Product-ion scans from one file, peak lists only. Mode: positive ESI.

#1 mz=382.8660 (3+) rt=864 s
BEGIN PEAKS
1. 142.948/89
2. 164.930/701
3. 244.897/63
4. 262.907/185
5. 266.878/446
6. 284.889/1000
7. 346.844/40
8. 364.855/53
9. 382.863/34
END PEAKS

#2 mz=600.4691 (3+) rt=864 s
BEGIN PEAKS
1. 133.086/140
2. 177.112/119
3. 284.888/61
4. 386.837/270
5. 404.847/1000
6. 415.253/426
7. 600.472/112
8. 700.507/32
9. 1028.655/32
10. 1555.111/36
END PEAKS

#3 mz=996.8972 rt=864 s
BEGIN PEAKS
1. 73.802/65
2. 88.112/1000
3. 91.169/57
4. 91.367/129
5. 95.162/64
6. 134.555/57
7. 433.557/74
8. 649.574/89
END PEAKS

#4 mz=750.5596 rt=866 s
BEGIN PEAKS
1. 88.112/1000
2. 221.923/21
3. 448.005/21
END PEAKS

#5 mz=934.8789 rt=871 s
BEGIN PEAKS
1. 74.097/50
2. 85.102/37
3. 102.128/1000
4. 424.387/34
5. 475.456/36
6. 546.777/32
7. 649.894/33
END PEAKS

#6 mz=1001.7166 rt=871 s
BEGIN PEAKS
1. 123.031/33
2. 124.938/45
3. 142.948/1000
4. 180.175/32
5. 186.157/31
6. 302.102/30
7. 370.746/36
8. 598.580/34
9. 713.669/32
10. 881.758/398
END PEAKS

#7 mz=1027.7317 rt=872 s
BEGIN PEAKS
1. 142.948/1000
2. 177.038/34
3. 206.918/40
4. 553.863/36
5. 625.516/72
6. 655.906/37
7. 734.245/44
8. 879.390/48
9. 905.019/48
10. 907.771/579
END PEAKS

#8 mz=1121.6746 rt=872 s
BEGIN PEAKS
1. 142.948/75
2. 152.814/65
3. 164.930/1000
4. 191.983/69
5. 244.897/339
6. 262.907/885
7. 695.162/69
8. 781.594/61
9. 819.316/68
10. 881.759/251
END PEAKS

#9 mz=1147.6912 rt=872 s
BEGIN PEAKS
1. 164.930/1000
2. 244.897/358
3. 262.907/859
4. 439.233/86
5. 607.386/89
6. 907.764/381
END PEAKS

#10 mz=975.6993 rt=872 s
BEGIN PEAKS
1. 88.112/470
2. 89.115/98
3. 110.998/37
4. 142.948/1000
5. 200.143/50
6. 521.903/45
7. 543.698/50
8. 635.201/56
9. 855.739/431
END PEAKS

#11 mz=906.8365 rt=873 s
BEGIN PEAKS
1. 74.096/1000
2. 265.253/106
3. 514.909/91
4. 547.805/88
5. 603.534/509
6. 604.542/262
7. 605.544/679
8. 606.545/846
9. 607.550/481
10. 625.517/956
END PEAKS

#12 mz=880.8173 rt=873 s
BEGIN PEAKS
1. 74.097/249
2. 577.515/456
3. 578.522/485
4. 579.523/801
5. 580.527/1000
6. 581.530/582
7. 599.500/580
8. 605.543/450
9. 606.542/465
10. 625.514/491
END PEAKS

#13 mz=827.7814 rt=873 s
BEGIN PEAKS
1. 145.938/98
2. 356.665/106
3. 552.507/427
4. 553.510/1000
5. 554.510/559
END PEAKS

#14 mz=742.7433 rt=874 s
BEGIN PEAKS
1. 59.049/65
2. 80.032/65
3. 252.853/73
4. 412.839/69
5. 426.830/123
6. 454.670/71
7. 510.768/438
8. 526.013/76
9. 528.780/1000
10. 546.788/458
END PEAKS

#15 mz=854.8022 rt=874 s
BEGIN PEAKS
1. 59.973/464
2. 103.855/515
3. 245.819/609
4. 504.038/652
5. 554.506/956
6. 580.528/749
7. 599.494/1000
END PEAKS

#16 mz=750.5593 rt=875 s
BEGIN PEAKS
1. 78.758/20
2. 88.112/1000
3. 91.374/43
4. 138.056/22
5. 153.872/23
END PEAKS

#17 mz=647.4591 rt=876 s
BEGIN PEAKS
1. 74.020/28
2. 198.977/35
3. 207.814/34
4. 265.847/27
5. 266.263/33
6. 269.176/31
7. 385.229/37
8. 441.289/46
9. 647.460/1000
END PEAKS

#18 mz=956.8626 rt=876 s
BEGIN PEAKS
1. 135.840/669
2. 231.002/751
3. 293.058/665
4. 454.328/880
5. 503.276/750
6. 581.008/785
7. 645.610/1000
8. 656.576/905
9. 874.554/905
10. 878.594/717
END PEAKS

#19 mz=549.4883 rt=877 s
BEGIN PEAKS
1. 69.070/195
2. 83.086/191
3. 358.099/204
4. 549.488/1000
END PEAKS

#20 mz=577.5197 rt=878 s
BEGIN PEAKS
1. 71.086/181
2. 76.016/118
3. 81.070/194
4. 95.085/399
5. 109.101/159
6. 110.096/124
7. 125.973/133
8. 293.181/127
9. 373.028/133
10. 577.516/1000
END PEAKS

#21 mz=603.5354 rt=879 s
BEGIN PEAKS
1. 109.101/202
2. 235.844/159
3. 293.911/169
4. 389.315/152
5. 391.972/148
6. 603.532/1000
END PEAKS

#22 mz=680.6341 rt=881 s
BEGIN PEAKS
1. 59.049/43
2. 312.290/475
3. 369.355/41
4. 680.635/1000
END PEAKS

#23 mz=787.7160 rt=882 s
BEGIN PEAKS
1. 55.914/50
2. 89.953/54
3. 119.899/53
4. 546.552/71
5. 610.432/59
6. 787.714/1000
END PEAKS

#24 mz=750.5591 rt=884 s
BEGIN PEAKS
1. 88.112/1000
2. 94.128/25
3. 142.946/24
4. 150.185/20
5. 444.233/27
6. 492.294/31
7. 618.434/26
END PEAKS

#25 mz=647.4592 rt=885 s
BEGIN PEAKS
1. 167.803/37
2. 182.109/39
3. 249.281/37
4. 267.991/38
5. 548.296/45
6. 647.460/1000
END PEAKS

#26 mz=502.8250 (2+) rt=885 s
BEGIN PEAKS
1. 88.112/134
2. 91.375/45
3. 164.930/230
4. 266.878/188
5. 284.889/571
6. 306.871/108
7. 368.827/250
8. 382.867/39
9. 386.837/1000
10. 404.848/816
END PEAKS

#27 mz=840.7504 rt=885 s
BEGIN PEAKS
1. 61.060/31
2. 78.960/33
3. 157.011/37
4. 292.882/30
5. 321.316/34
6. 402.398/32
7. 531.485/41
8. 840.749/1000
END PEAKS

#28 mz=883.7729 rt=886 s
BEGIN PEAKS
1. 102.864/62
2. 353.020/81
3. 523.986/94
4. 627.518/82
5. 883.765/1000
END PEAKS

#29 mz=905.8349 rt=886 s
BEGIN PEAKS
1. 88.112/822
2. 265.252/208
3. 277.112/158
4. 551.132/163
5. 551.211/206
6. 603.536/317
7. 604.535/310
8. 605.550/329
9. 606.554/1000
10. 649.042/184
END PEAKS

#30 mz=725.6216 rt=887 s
BEGIN PEAKS
1. 51.975/47
2. 89.047/56
3. 357.277/397
4. 436.402/69
5. 521.971/77
6. 576.093/70
7. 725.622/1000
END PEAKS

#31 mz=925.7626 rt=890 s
BEGIN PEAKS
1. 67.008/355
2. 179.829/411
3. 662.410/544
4. 925.762/1000
END PEAKS

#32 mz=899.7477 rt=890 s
BEGIN PEAKS
1. 71.914/454
2. 109.925/473
3. 148.096/487
4. 186.966/526
5. 521.375/588
6. 899.753/1000
END PEAKS

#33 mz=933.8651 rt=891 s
BEGIN PEAKS
1. 103.032/123
2. 119.046/126
3. 429.221/134
4. 604.536/259
5. 605.537/508
6. 632.566/554
7. 633.571/1000
8. 634.573/710
9. 819.445/172
END PEAKS

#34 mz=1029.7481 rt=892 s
BEGIN PEAKS
1. 124.938/45
2. 142.948/1000
3. 213.240/38
4. 237.037/37
5. 246.269/37
6. 363.431/41
7. 546.836/40
8. 634.417/40
9. 909.792/483
END PEAKS

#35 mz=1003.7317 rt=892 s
BEGIN PEAKS
1. 88.112/72
2. 89.116/42
3. 124.937/38
4. 135.087/38
5. 142.948/1000
6. 478.338/45
7. 534.778/40
8. 662.031/44
9. 697.723/43
10. 883.774/370
END PEAKS

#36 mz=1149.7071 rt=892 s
BEGIN PEAKS
1. 82.886/61
2. 83.932/59
3. 120.867/63
4. 134.077/65
5. 164.930/1000
6. 244.896/297
7. 262.907/960
8. 909.778/298
END PEAKS

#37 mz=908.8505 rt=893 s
BEGIN PEAKS
1. 74.097/1000
2. 471.665/254
3. 603.532/247
4. 605.547/748
5. 606.549/313
6. 607.552/992
7. 608.556/367
8. 609.563/260
9. 625.510/426
10. 627.531/430
END PEAKS

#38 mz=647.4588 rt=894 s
BEGIN PEAKS
1. 66.082/24
2. 213.065/35
3. 233.773/32
4. 441.291/45
5. 459.483/35
6. 519.519/34
7. 647.460/1000
END PEAKS

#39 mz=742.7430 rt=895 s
BEGIN PEAKS
1. 96.934/83
2. 165.062/84
3. 208.889/94
4. 426.830/196
5. 510.766/542
6. 528.780/1000
7. 546.790/854
END PEAKS

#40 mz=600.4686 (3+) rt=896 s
BEGIN PEAKS
1. 133.086/252
2. 177.112/169
3. 266.879/31
4. 284.890/137
5. 386.837/307
6. 404.848/1000
7. 407.981/31
8. 415.253/485
9. 502.825/31
10. 600.470/113
END PEAKS

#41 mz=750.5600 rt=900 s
BEGIN PEAKS
1. 88.112/1000
2. 304.737/22
END PEAKS

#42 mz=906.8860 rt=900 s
BEGIN PEAKS
1. 81.088/21
2. 87.955/24
3. 88.112/1000
4. 125.886/23
5. 128.123/22
6. 533.400/28
7. 605.536/31
8. 606.555/29
9. 610.239/33
10. 665.639/31
END PEAKS

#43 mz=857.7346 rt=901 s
BEGIN PEAKS
1. 72.944/836
2. 738.018/823
3. 741.367/1000
END PEAKS

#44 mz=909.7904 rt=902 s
BEGIN PEAKS
1. 88.112/213
2. 114.976/90
3. 297.781/106
4. 319.396/97
5. 818.954/116
6. 898.121/132
7. 909.784/1000
END PEAKS

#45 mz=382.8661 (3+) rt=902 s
BEGIN PEAKS
1. 142.948/84
2. 164.930/692
3. 244.897/60
4. 262.907/170
5. 266.878/432
6. 284.889/1000
7. 346.845/42
8. 364.856/59
9. 382.865/25
END PEAKS

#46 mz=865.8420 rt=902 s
BEGIN PEAKS
1. 142.060/905
2. 150.183/1000
3. 239.982/881
4. 404.837/914
5. 723.388/995
END PEAKS

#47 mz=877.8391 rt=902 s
BEGIN PEAKS
1. 62.936/583
2. 276.248/721
3. 289.014/775
4. 454.742/1000
5. 604.541/886
END PEAKS

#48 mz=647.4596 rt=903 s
BEGIN PEAKS
1. 67.991/32
2. 276.217/30
3. 441.292/30
4. 470.552/32
5. 515.628/32
6. 647.458/1000
END PEAKS

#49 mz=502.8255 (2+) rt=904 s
BEGIN PEAKS
1. 88.112/162
2. 91.374/22
3. 164.930/203
4. 266.878/191
5. 284.889/597
6. 306.870/124
7. 368.826/243
8. 382.862/40
9. 386.837/1000
10. 404.848/711
END PEAKS

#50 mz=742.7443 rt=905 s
BEGIN PEAKS
1. 117.091/61
2. 426.831/88
3. 478.669/57
4. 492.760/77
5. 510.771/416
6. 528.779/1000
7. 535.718/55
8. 546.789/584
9. 564.810/66
10. 692.149/73
END PEAKS

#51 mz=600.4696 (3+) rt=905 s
BEGIN PEAKS
1. 133.086/203
2. 177.112/131
3. 284.890/45
4. 386.836/285
5. 404.847/1000
6. 415.255/469
7. 543.290/30
8. 600.470/142
9. 765.632/31
10. 1276.032/31
END PEAKS

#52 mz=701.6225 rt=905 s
BEGIN PEAKS
1. 59.049/193
2. 143.017/120
3. 148.049/122
4. 285.295/132
5. 333.277/470
6. 476.889/159
7. 701.620/1000
END PEAKS

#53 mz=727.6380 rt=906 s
BEGIN PEAKS
1. 62.974/82
2. 130.155/97
3. 197.205/82
4. 272.197/115
5. 359.292/426
6. 727.640/1000
END PEAKS

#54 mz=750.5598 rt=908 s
BEGIN PEAKS
1. 88.112/1000
2. 362.668/22
3. 443.224/20
4. 511.943/25
5. 623.951/28
END PEAKS

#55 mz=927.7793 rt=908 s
BEGIN PEAKS
1. 198.143/911
2. 292.700/924
3. 307.792/781
4. 358.809/792
5. 853.745/1000
6. 860.122/836
END PEAKS

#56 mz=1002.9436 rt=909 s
BEGIN PEAKS
1. 85.434/23
2. 88.112/1000
3. 140.904/22
END PEAKS

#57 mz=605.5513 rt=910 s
BEGIN PEAKS
1. 57.070/101
2. 71.086/167
3. 73.902/87
4. 81.070/111
5. 95.085/149
6. 97.101/163
7. 109.101/90
8. 436.054/102
9. 472.566/90
10. 605.554/1000
END PEAKS

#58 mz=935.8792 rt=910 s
BEGIN PEAKS
1. 295.959/588
2. 477.042/552
3. 565.779/553
4. 606.555/616
5. 607.557/601
6. 608.559/714
7. 633.567/743
8. 634.578/775
9. 635.589/902
10. 636.591/1000
END PEAKS

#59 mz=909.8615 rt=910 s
BEGIN PEAKS
1. 77.049/141
2. 133.072/156
3. 605.551/211
4. 606.555/351
5. 607.557/1000
6. 608.556/824
7. 609.567/192
8. 610.576/185
9. 636.593/187
10. 731.335/170
END PEAKS

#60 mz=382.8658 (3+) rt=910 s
BEGIN PEAKS
1. 142.948/87
2. 164.930/607
3. 244.896/68
4. 262.907/181
5. 266.878/429
6. 284.889/1000
7. 346.845/41
8. 364.855/62
9. 382.865/29
END PEAKS

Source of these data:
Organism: Homo sapiens
Mass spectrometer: Thermo Q Exactive Orbitrap
Study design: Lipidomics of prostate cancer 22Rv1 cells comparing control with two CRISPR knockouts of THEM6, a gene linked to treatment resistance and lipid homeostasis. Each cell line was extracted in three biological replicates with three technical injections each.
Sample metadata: genotype: THEM6 knockout 2 (CRISPR); material: prostate cancer cells; extract: butanol-methanol 1:1; strain: 22Rv1; chromatography: Reversed phase; Acquity CSH C18 (100 x 2.1mm, 1.7um)
Project: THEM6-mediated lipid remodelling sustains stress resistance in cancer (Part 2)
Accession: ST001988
